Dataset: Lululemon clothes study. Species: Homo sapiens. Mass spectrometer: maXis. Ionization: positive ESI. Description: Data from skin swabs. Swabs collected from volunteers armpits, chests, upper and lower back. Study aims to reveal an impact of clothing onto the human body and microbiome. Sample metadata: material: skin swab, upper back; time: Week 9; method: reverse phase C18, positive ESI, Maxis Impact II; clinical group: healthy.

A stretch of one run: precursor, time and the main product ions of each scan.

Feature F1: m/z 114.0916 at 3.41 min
(114.0718; 18)
(114.0925; 100)
(114.1335; 8)

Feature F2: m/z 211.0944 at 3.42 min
(133.0970; 22)
(149.0589; 20)
(165.1030; 26)
(165.1491; 19)
(171.1165; 19)
(181.0517; 19)
(194.0951; 24)
(194.1257; 21)
(195.0786; 27)
(211.0931; 100)

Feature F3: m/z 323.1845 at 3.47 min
(143.1048; 61)
(150.0286; 65)
(157.0910; 69)
(165.0935; 69)
(196.1230; 61)
(221.1578; 72)
(264.1326; 67)
(279.1640; 63)
(313.6691; 83)
(321.1685; 100)

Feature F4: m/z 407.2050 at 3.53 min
(99.0474; 25)
(107.0865; 25)
(123.0783; 23)
(188.1185; 23)
(203.1325; 29)
(205.0778; 31)
(223.0990; 26)
(277.1182; 31)
(405.1704; 31)
(407.2033; 100)

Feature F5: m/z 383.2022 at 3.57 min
(125.0993; 77)
(140.0624; 53)
(159.0014; 60)
(213.0959; 61)
(245.8036; 52)
(290.2080; 100)
(309.2236; 63)
(365.2347; 71)
(381.1897; 85)
(381.2307; 100)

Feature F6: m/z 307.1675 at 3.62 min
(107.0501; 30)
(110.0704; 22)
(131.0507; 42)
(133.0639; 20)
(147.0818; 18)
(187.1118; 22)
(203.0464; 21)
(237.1970; 19)
(247.1789; 19)
(307.1672; 100)

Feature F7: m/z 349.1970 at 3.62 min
(99.0791; 17)
(193.1224; 19)
(200.0890; 21)
(205.1718; 18)
(213.0127; 17)
(233.0745; 16)
(313.1589; 26)
(331.1732; 17)
(333.2065; 18)
(349.1988; 100)

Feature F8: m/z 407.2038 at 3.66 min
(121.0958; 17)
(150.1580; 15)
(177.0944; 17)
(196.0729; 17)
(209.1591; 16)
(251.1242; 78)
(273.1504; 18)
(293.1457; 25)
(400.1714; 18)
(407.2043; 100)

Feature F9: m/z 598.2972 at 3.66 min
(167.0708; 8)
(172.1262; 6)
(184.0735; 100)
(189.0402; 6)
(266.0231; 6)
(269.0884; 6)
(396.1856; 6)
(508.4834; 12)
(524.3222; 6)
(598.2995; 47)

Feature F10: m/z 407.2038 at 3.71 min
(125.1172; 21)
(167.0684; 20)
(183.1023; 20)
(184.0737; 21)
(185.0822; 24)
(227.1268; 29)
(238.0786; 20)
(251.1229; 39)
(405.2269; 26)
(407.2048; 100)

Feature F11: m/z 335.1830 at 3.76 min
(99.1051; 16)
(109.0305; 14)
(167.0641; 14)
(183.1050; 14)
(195.0316; 13)
(195.1011; 23)
(207.0621; 14)
(271.0949; 20)
(277.1518; 17)
(335.1825; 100)

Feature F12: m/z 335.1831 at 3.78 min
(163.0825; 19)
(189.1276; 21)
(197.0806; 25)
(207.1247; 30)
(229.0906; 20)
(277.0981; 22)
(277.1909; 24)
(317.3159; 23)
(319.1936; 29)
(335.1841; 100)

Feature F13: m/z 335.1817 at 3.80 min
(119.0835; 14)
(176.0685; 19)
(178.0496; 14)
(193.0837; 17)
(207.0989; 14)
(226.2630; 16)
(236.1646; 13)
(314.0959; 15)
(316.2313; 18)
(335.1848; 100)

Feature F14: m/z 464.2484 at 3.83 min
(114.0653; 100)
(128.1175; 86)
(158.0860; 79)
(171.1164; 79)
(185.0798; 81)
(227.1026; 79)
(411.1974; 81)
(427.2704; 81)
(445.2260; 84)
(462.1372; 86)

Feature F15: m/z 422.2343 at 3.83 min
(110.0725; 79)
(213.1112; 78)
(217.1067; 59)
(231.1221; 60)
(249.1272; 62)
(331.1171; 56)
(370.4363; 57)
(385.2618; 100)
(387.2044; 81)
(388.2059; 87)

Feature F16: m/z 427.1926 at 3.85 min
(99.0436; 11)
(125.0593; 11)
(183.0625; 17)
(223.1290; 15)
(225.1104; 33)
(233.0962; 12)
(267.2037; 12)
(425.2185; 17)
(425.2744; 20)
(427.1941; 100)

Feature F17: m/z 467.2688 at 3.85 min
(175.0740; 17)
(183.1427; 15)
(251.1180; 17)
(265.1487; 16)
(337.1934; 16)
(342.1556; 15)
(431.2429; 16)
(447.2314; 15)
(465.2455; 32)
(467.2726; 100)

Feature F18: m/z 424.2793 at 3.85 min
(96.0696; 30)
(209.0807; 58)
(217.1089; 43)
(217.1414; 32)
(218.1565; 35)
(225.1117; 68)
(231.1423; 32)
(378.2717; 33)
(409.2700; 34)
(424.2826; 100)

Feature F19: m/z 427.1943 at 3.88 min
(209.0797; 20)
(210.0821; 20)
(225.1091; 90)
(226.1104; 43)
(259.0891; 17)
(275.1333; 19)
(413.2888; 17)
(425.2160; 72)
(425.2561; 52)
(427.1945; 100)

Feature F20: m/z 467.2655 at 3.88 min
(113.0787; 27)
(207.0989; 22)
(231.1303; 28)
(251.1283; 30)
(267.1583; 29)
(316.1967; 22)
(441.2397; 25)
(465.1951; 25)
(465.2405; 66)
(467.2721; 100)

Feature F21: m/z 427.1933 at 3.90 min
(101.0413; 16)
(102.0749; 18)
(111.0484; 16)
(149.0934; 18)
(155.1105; 17)
(165.0468; 18)
(183.0643; 20)
(395.2664; 23)
(425.2154; 85)
(427.1906; 100)

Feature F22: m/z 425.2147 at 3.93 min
(111.0821; 21)
(125.0949; 22)
(171.0724; 23)
(229.1562; 22)
(231.0999; 21)
(315.1739; 35)
(341.2243; 21)
(351.2178; 21)
(423.2268; 59)
(425.2112; 100)

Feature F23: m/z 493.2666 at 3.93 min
(167.1078; 50)
(189.1153; 44)
(227.1324; 100)
(245.1385; 52)
(251.1601; 43)
(265.1484; 40)
(458.2503; 32)
(475.2474; 76)
(491.2324; 35)
(493.2706; 69)

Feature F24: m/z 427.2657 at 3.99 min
(160.1131; 15)
(174.1148; 15)
(187.1446; 17)
(202.1181; 22)
(273.0686; 18)
(312.0769; 20)
(394.1979; 17)
(425.0052; 19)
(425.2821; 18)
(427.2655; 100)

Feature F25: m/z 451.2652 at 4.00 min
(134.1052; 12)
(162.0897; 13)
(167.0895; 12)
(228.1271; 13)
(273.0950; 12)
(393.0600; 19)
(431.2211; 12)
(449.2220; 18)
(449.2482; 42)
(451.2672; 100)

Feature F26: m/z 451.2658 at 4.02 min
(189.1121; 14)
(261.1705; 19)
(335.1804; 16)
(336.1747; 16)
(393.2192; 15)
(414.2560; 14)
(431.2645; 27)
(440.2562; 13)
(449.2488; 34)
(451.2654; 100)

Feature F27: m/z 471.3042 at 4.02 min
(136.0842; 29)
(202.1083; 47)
(211.1017; 30)
(227.1146; 31)
(261.1071; 83)
(269.1436; 38)
(285.0442; 31)
(368.6523; 30)
(469.2454; 64)
(471.3079; 100)

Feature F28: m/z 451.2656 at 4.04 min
(155.1154; 27)
(178.1347; 27)
(209.0790; 45)
(245.1363; 54)
(251.1259; 27)
(261.1085; 33)
(335.1854; 65)
(377.1954; 45)
(449.2560; 100)
(451.2659; 94)

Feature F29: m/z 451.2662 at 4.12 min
(228.1301; 14)
(249.1491; 16)
(251.1226; 23)
(291.1533; 13)
(310.1711; 13)
(413.2176; 13)
(414.2231; 13)
(449.1912; 14)
(449.2505; 56)
(451.2649; 100)

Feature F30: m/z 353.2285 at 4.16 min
(123.0760; 8)
(135.0811; 11)
(139.1093; 9)
(193.1611; 11)
(244.0486; 10)
(289.1201; 9)
(335.2719; 11)
(337.2000; 10)
(351.2125; 17)
(353.2298; 100)

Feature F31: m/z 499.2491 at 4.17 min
(133.1015; 27)
(137.0593; 28)
(179.1034; 26)
(191.1101; 34)
(259.1236; 30)
(324.1528; 29)
(371.2031; 30)
(445.3098; 29)
(497.2355; 100)
(497.2981; 38)

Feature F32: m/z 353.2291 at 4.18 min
(153.0933; 12)
(165.0903; 13)
(179.1062; 11)
(183.1021; 11)
(216.1051; 12)
(273.1050; 11)
(335.2280; 11)
(342.2253; 11)
(351.2038; 16)
(353.2295; 100)

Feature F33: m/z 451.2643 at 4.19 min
(165.0954; 27)
(245.0735; 21)
(260.2310; 21)
(291.1489; 24)
(309.1617; 28)
(335.1819; 24)
(391.2213; 20)
(406.3015; 22)
(449.2509; 66)
(451.2652; 100)

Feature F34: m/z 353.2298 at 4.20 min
(123.0429; 11)
(129.0525; 12)
(157.0861; 12)
(163.0769; 12)
(191.1434; 12)
(204.1463; 12)
(261.1007; 12)
(317.2097; 11)
(319.1101; 13)
(353.2331; 100)

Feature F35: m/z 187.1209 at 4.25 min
(95.0844; 10)
(143.1096; 13)
(151.0769; 17)
(153.0883; 17)
(167.0973; 15)
(187.1207; 100)

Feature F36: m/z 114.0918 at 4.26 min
(96.0793; 9)
(114.0915; 100)

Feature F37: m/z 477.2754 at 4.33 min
(99.0416; 21)
(227.1300; 23)
(234.1038; 21)
(238.0294; 26)
(291.1595; 24)
(431.2859; 24)
(457.1842; 24)
(460.2155; 22)
(475.2674; 100)
(477.2810; 68)

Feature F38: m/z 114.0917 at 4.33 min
(114.0921; 100)
(114.1166; 20)

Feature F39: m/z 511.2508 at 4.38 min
(99.0435; 26)
(227.1118; 18)
(245.0797; 16)
(265.1468; 18)
(267.1213; 21)
(351.2175; 26)
(508.2847; 18)
(509.2708; 24)
(509.3126; 17)
(511.2537; 100)

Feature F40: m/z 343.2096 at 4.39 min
(139.0768; 10)
(207.1052; 18)
(251.2004; 12)
(291.1894; 11)
(299.1931; 9)
(300.2301; 10)
(307.2346; 12)
(325.2051; 12)
(329.2543; 10)
(343.2096; 100)

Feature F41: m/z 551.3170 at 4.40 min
(125.0995; 52)
(139.1449; 47)
(184.0749; 41)
(191.1065; 49)
(292.1561; 41)
(308.2200; 43)
(433.2529; 42)
(533.3096; 54)
(549.2997; 100)
(551.3138; 64)

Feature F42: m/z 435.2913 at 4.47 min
(141.0940; 53)
(173.1202; 53)
(185.1135; 54)
(192.1467; 66)
(213.1144; 66)
(237.2168; 68)
(255.2343; 71)
(256.2344; 100)
(362.6999; 54)
(394.2965; 59)

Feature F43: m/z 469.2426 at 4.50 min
(97.0675; 25)
(99.0462; 24)
(109.1010; 28)
(215.2567; 25)
(225.1094; 41)
(226.1163; 26)
(235.1160; 26)
(467.2579; 38)
(467.2639; 39)
(469.2420; 100)

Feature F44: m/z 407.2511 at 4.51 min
(110.0685; 13)
(139.0479; 29)
(141.1344; 16)
(204.1009; 15)
(253.1734; 14)
(271.2390; 12)
(293.0925; 16)
(369.2303; 13)
(405.2265; 16)
(407.2524; 100)

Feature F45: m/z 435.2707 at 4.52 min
(121.0454; 9)
(165.0878; 9)
(228.1213; 10)
(241.1549; 9)
(289.1679; 9)
(406.2175; 11)
(419.2243; 9)
(433.2120; 17)
(433.2597; 25)
(435.2691; 100)

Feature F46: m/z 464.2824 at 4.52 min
(109.1074; 55)
(176.1020; 38)
(183.1372; 37)
(189.1142; 42)
(227.1251; 52)
(242.1393; 36)
(245.1378; 100)
(259.1528; 66)
(305.1415; 57)
(429.2606; 69)

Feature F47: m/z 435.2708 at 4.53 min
(99.0474; 15)
(133.1039; 18)
(165.1286; 16)
(225.1501; 16)
(255.1321; 16)
(349.1974; 16)
(399.2386; 16)
(416.2202; 18)
(433.2564; 24)
(435.2729; 100)

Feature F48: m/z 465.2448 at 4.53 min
(245.1368; 41)
(249.1102; 25)
(259.1662; 19)
(303.1842; 18)
(317.1458; 19)
(407.2053; 22)
(429.2527; 28)
(449.2058; 18)
(463.2700; 18)
(465.2463; 100)

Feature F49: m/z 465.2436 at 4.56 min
(178.0550; 30)
(247.1282; 28)
(249.1117; 37)
(250.1184; 33)
(312.2001; 29)
(341.6617; 28)
(395.6544; 30)
(429.2518; 32)
(463.2443; 34)
(463.2756; 100)

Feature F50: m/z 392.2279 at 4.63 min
(113.0601; 100)
(155.0993; 11)
(181.0864; 10)
(189.0948; 10)
(191.0689; 12)
(245.1375; 10)
(278.1168; 15)
(310.2115; 12)
(338.1918; 10)
(392.2238; 29)

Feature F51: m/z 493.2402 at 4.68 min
(109.1012; 10)
(185.1326; 9)
(205.0866; 9)
(245.1403; 12)
(246.1371; 9)
(249.1106; 40)
(303.1824; 13)
(305.1374; 10)
(473.2800; 11)
(493.2427; 100)

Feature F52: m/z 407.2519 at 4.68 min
(139.0478; 16)
(140.0569; 14)
(181.1242; 16)
(201.1076; 14)
(227.1329; 17)
(244.1174; 14)
(283.1983; 13)
(306.0974; 13)
(405.2344; 18)
(407.2542; 100)

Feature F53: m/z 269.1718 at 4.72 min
(109.0678; 20)
(121.1001; 19)
(171.1555; 18)
(187.0629; 21)
(223.1316; 39)
(224.1374; 15)
(250.1845; 13)
(251.2006; 13)
(266.1139; 14)
(269.1728; 100)

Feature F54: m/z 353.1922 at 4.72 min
(107.0834; 33)
(167.1064; 46)
(189.1094; 23)
(250.1089; 21)
(265.1985; 19)
(292.1929; 21)
(334.2342; 20)
(351.1762; 25)
(351.2086; 47)
(353.1939; 100)

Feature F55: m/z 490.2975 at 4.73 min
(98.0964; 66)
(249.1095; 71)
(257.1496; 64)
(260.1795; 66)
(283.1745; 69)
(335.8047; 66)
(382.1956; 85)
(454.2500; 78)
(473.2799; 100)
(475.2391; 69)

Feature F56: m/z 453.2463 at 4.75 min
(139.0293; 14)
(225.0721; 14)
(229.0723; 14)
(237.1139; 14)
(351.2205; 17)
(391.1784; 19)
(428.8520; 14)
(451.2643; 25)
(451.2967; 21)
(453.2438; 100)

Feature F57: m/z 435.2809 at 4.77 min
(97.1027; 29)
(109.1030; 25)
(139.0504; 26)
(149.0980; 22)
(154.1296; 22)
(324.6761; 24)
(347.1196; 26)
(415.2391; 25)
(433.2592; 46)
(435.2753; 100)

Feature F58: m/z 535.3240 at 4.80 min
(184.0726; 31)
(222.1988; 23)
(249.1565; 26)
(335.1805; 34)
(340.9851; 22)
(451.2430; 21)
(516.2895; 24)
(533.2385; 26)
(533.3037; 34)
(535.3220; 100)

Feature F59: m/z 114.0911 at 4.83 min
(114.0550; 30)
(114.0911; 100)

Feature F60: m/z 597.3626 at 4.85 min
(173.0968; 12)
(181.1160; 14)
(195.1314; 12)
(227.1296; 12)
(271.1043; 12)
(309.1533; 13)
(317.2380; 12)
(563.3041; 12)
(595.3451; 32)
(597.3583; 100)
